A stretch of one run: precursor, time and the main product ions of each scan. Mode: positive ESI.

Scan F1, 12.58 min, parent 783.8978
(380.259,2.7)
(409.281,3.3)
(438.307,3.2)
(439.318,2.5)
(447.308,3.4)
(467.825,5.3)
(505.349,3.6)
(525.877,2.3)
(553.876,2.6)
(554.402,3.5)
(583.410,2.7)
(583.908,2.7)
(641.941,2.6)
(783.898,100.0)

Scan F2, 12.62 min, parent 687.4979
(117.095,92.0)
(261.146,61.9)
(299.187,64.3)
(344.237,77.8)
(351.229,61.9)
(367.725,63.5)
(367.916,67.5)
(389.266,81.0)
(409.289,98.4)
(427.283,60.3)
(432.278,100.0)
(438.299,75.4)
(439.308,73.0)
(635.713,71.4)

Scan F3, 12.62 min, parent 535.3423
(90.981,9.8)
(135.007,8.9)
(146.060,10.1)
(148.986,9.8)
(163.007,18.3)
(205.149,9.3)
(258.927,9.3)
(267.068,9.8)
(283.097,8.6)
(301.225,16.1)
(356.179,9.0)
(360.220,9.6)
(399.232,8.9)
(535.343,100.0)

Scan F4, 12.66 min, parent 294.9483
(115.968,100.0)
(117.963,70.6)
(118.969,8.5)
(119.061,8.7)
(119.959,26.5)
(120.958,8.3)
(158.973,24.0)
(176.983,9.8)
(200.210,8.3)
(205.146,8.9)
(216.018,8.3)
(229.971,18.1)
(249.969,10.9)
(293.159,9.0)

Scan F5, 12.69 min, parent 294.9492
(100.961,10.7)
(109.117,10.0)
(115.969,100.0)
(117.964,69.4)
(118.968,13.2)
(119.960,22.5)
(133.977,10.9)
(135.972,9.4)
(138.108,10.4)
(158.969,13.5)
(211.952,13.0)
(229.963,15.9)
(231.954,13.3)
(293.128,9.2)

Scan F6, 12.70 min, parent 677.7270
(175.141,10.7)
(223.818,6.9)
(274.187,6.3)
(313.226,6.2)
(345.230,6.7)
(409.944,6.2)
(460.811,8.5)
(519.339,8.9)
(554.884,8.2)
(563.405,6.5)
(583.395,6.6)
(622.807,6.7)
(673.980,6.4)
(677.726,100.0)

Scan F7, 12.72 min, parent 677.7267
(245.171,9.0)
(352.224,8.6)
(363.249,8.9)
(375.251,13.7)
(379.243,10.0)
(409.773,18.3)
(438.810,8.5)
(440.964,9.8)
(461.811,11.9)
(494.354,8.7)
(525.376,10.6)
(548.880,9.6)
(675.492,9.7)
(677.729,100.0)

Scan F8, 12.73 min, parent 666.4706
(90.987,23.2)
(158.972,57.9)
(163.001,22.1)
(223.156,15.1)
(395.278,15.5)
(449.665,16.0)
(491.333,15.1)
(526.344,14.9)
(565.187,18.3)
(576.382,15.5)
(643.492,16.0)
(663.366,18.9)
(664.816,18.1)
(666.471,100.0)

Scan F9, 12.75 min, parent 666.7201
(90.979,20.2)
(158.970,24.7)
(467.324,16.3)
(496.350,13.2)
(508.689,15.9)
(517.343,14.2)
(554.397,20.5)
(569.909,13.0)
(607.336,13.4)
(630.207,13.9)
(630.955,16.3)
(662.539,18.6)
(664.103,13.0)
(666.723,100.0)

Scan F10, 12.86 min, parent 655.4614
(148.986,11.6)
(244.173,14.1)
(283.105,12.2)
(380.757,12.3)
(384.144,13.4)
(467.815,12.7)
(475.324,13.4)
(505.355,20.8)
(604.762,12.3)
(626.568,12.9)
(642.961,12.2)
(652.241,13.1)
(653.402,14.1)
(655.465,100.0)

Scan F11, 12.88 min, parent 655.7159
(163.000,11.7)
(165.102,11.3)
(172.116,11.5)
(175.136,11.8)
(180.136,11.3)
(213.025,12.9)
(359.235,11.5)
(434.956,15.0)
(440.968,12.7)
(496.343,13.0)
(554.401,13.9)
(648.959,11.8)
(649.446,12.9)
(655.721,100.0)

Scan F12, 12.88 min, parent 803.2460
(117.094,11.8)
(313.224,8.7)
(371.252,8.1)
(467.834,10.1)
(504.336,8.7)
(525.354,8.5)
(583.923,11.4)
(612.433,10.5)
(759.947,7.7)
(768.294,8.2)
(772.803,8.9)
(783.568,8.5)
(783.887,9.5)
(803.245,100.0)

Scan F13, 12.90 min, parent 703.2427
(158.971,21.9)
(235.168,14.0)
(270.101,13.2)
(367.912,14.4)
(432.289,12.1)
(482.317,14.0)
(502.039,12.5)
(503.688,12.6)
(527.873,12.1)
(541.854,13.5)
(655.955,13.2)
(673.082,13.3)
(687.080,12.6)
(703.243,100.0)

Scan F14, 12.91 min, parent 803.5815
(90.980,7.6)
(158.973,13.2)
(313.205,8.1)
(438.302,12.7)
(496.341,11.0)
(497.847,9.0)
(553.379,12.7)
(583.411,9.1)
(583.936,15.2)
(603.445,8.1)
(690.492,9.0)
(798.315,7.9)
(801.591,15.0)
(803.584,100.0)

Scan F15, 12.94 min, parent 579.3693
(146.922,8.1)
(165.018,6.0)
(245.118,6.8)
(255.066,6.2)
(314.190,6.0)
(327.235,22.1)
(328.238,11.2)
(343.225,8.4)
(373.123,8.5)
(373.242,10.5)
(411.210,7.1)
(429.183,6.7)
(577.230,6.1)
(579.373,100.0)

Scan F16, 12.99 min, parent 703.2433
(163.005,11.1)
(166.130,13.4)
(234.083,10.8)
(330.208,10.3)
(435.308,11.5)
(447.311,10.3)
(482.338,12.6)
(506.668,10.8)
(512.340,11.1)
(553.919,10.6)
(679.673,11.1)
(693.482,11.5)
(699.537,11.4)
(703.244,100.0)

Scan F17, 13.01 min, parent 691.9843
(151.092,22.3)
(163.095,14.4)
(409.780,14.6)
(425.984,15.0)
(431.281,16.6)
(461.304,18.2)
(461.787,14.6)
(467.325,15.6)
(528.382,14.8)
(547.405,16.8)
(576.396,14.4)
(649.454,17.8)
(677.989,17.4)
(691.985,100.0)

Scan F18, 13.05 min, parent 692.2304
(255.066,17.4)
(359.228,14.2)
(377.254,14.3)
(380.254,17.4)
(405.941,13.4)
(416.283,13.8)
(435.300,15.6)
(461.311,13.4)
(505.357,13.6)
(511.341,16.5)
(531.362,15.6)
(604.765,15.2)
(670.962,16.3)
(692.227,100.0)

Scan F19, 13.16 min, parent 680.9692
(233.010,22.1)
(258.986,22.1)
(315.984,21.8)
(381.744,28.2)
(409.276,21.8)
(410.258,23.7)
(454.957,23.7)
(464.651,25.3)
(489.330,37.5)
(554.044,25.3)
(671.987,24.7)
(677.714,22.1)
(677.973,26.0)
(680.975,100.0)

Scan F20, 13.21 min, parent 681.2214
(175.067,10.7)
(255.184,13.6)
(261.109,10.7)
(295.203,10.7)
(314.690,12.5)
(359.229,11.3)
(391.931,11.3)
(416.273,12.2)
(494.672,10.8)
(517.841,11.3)
(518.843,10.7)
(546.036,11.3)
(639.985,10.7)
(681.216,100.0)

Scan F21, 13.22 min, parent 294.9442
(115.966,100.0)
(116.976,11.4)
(117.962,95.1)
(118.972,11.6)
(126.970,13.0)
(135.973,28.2)
(145.017,13.6)
(158.966,17.4)
(211.949,25.3)
(212.111,14.1)
(213.946,17.2)
(214.105,11.8)
(229.959,13.2)
(254.293,12.7)

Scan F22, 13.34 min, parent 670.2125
(255.161,19.0)
(301.217,25.3)
(313.699,17.8)
(393.265,18.3)
(402.263,19.8)
(438.316,18.8)
(446.298,23.8)
(475.315,19.0)
(642.505,22.5)
(661.208,20.0)
(666.946,23.1)
(667.414,90.2)
(668.413,24.3)
(670.210,100.0)

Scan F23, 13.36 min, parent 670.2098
(117.095,12.6)
(355.028,12.1)
(388.254,14.1)
(467.328,13.2)
(499.009,12.1)
(525.359,18.8)
(526.355,12.1)
(612.417,21.6)
(620.406,15.5)
(657.441,12.1)
(667.412,56.9)
(668.019,12.4)
(668.414,24.6)
(670.210,100.0)

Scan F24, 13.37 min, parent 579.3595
(111.007,8.9)
(134.107,9.8)
(221.008,15.7)
(240.032,10.5)
(272.053,10.0)
(299.219,8.4)
(307.003,8.4)
(323.170,8.5)
(327.234,15.1)
(331.200,8.5)
(345.216,15.6)
(388.290,8.7)
(389.886,12.4)
(579.361,100.0)

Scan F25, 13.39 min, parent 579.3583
(90.984,11.8)
(181.054,13.1)
(199.066,11.5)
(251.022,11.1)
(327.240,11.7)
(328.276,13.6)
(353.151,11.3)
(373.240,18.0)
(374.235,18.4)
(410.968,12.4)
(411.324,10.8)
(433.303,11.5)
(576.867,11.1)
(579.360,100.0)

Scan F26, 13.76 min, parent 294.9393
(115.963,100.0)
(116.975,10.0)
(117.960,49.0)
(118.968,12.8)
(119.958,18.8)
(133.976,10.0)
(142.960,10.6)
(182.896,9.4)
(183.127,9.4)
(213.116,9.7)
(213.947,10.3)
(216.098,11.5)
(237.161,10.4)
(247.966,12.7)

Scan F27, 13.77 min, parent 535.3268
(87.943,12.4)
(155.030,9.6)
(165.030,12.4)
(190.998,12.6)
(243.898,10.4)
(266.922,9.8)
(311.017,13.3)
(311.063,10.2)
(313.216,10.4)
(397.128,11.9)
(413.808,11.9)
(451.033,10.6)
(529.725,11.3)
(535.327,100.0)

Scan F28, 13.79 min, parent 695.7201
(150.097,20.0)
(208.142,18.0)
(323.046,20.8)
(323.187,21.8)
(438.294,18.7)
(446.783,21.8)
(449.283,24.3)
(498.661,18.7)
(525.333,19.5)
(547.352,20.8)
(551.359,18.0)
(634.019,19.5)
(678.632,21.8)
(695.720,100.0)

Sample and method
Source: Mus musculus
Acquired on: maXis
Study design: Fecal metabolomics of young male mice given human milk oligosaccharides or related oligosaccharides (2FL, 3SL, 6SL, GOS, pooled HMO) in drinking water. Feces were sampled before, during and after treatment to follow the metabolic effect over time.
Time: day after treatment: d9
Method: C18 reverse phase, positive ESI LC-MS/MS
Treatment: drinking water only (control)
Material: feces
Treatment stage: Post-treatment
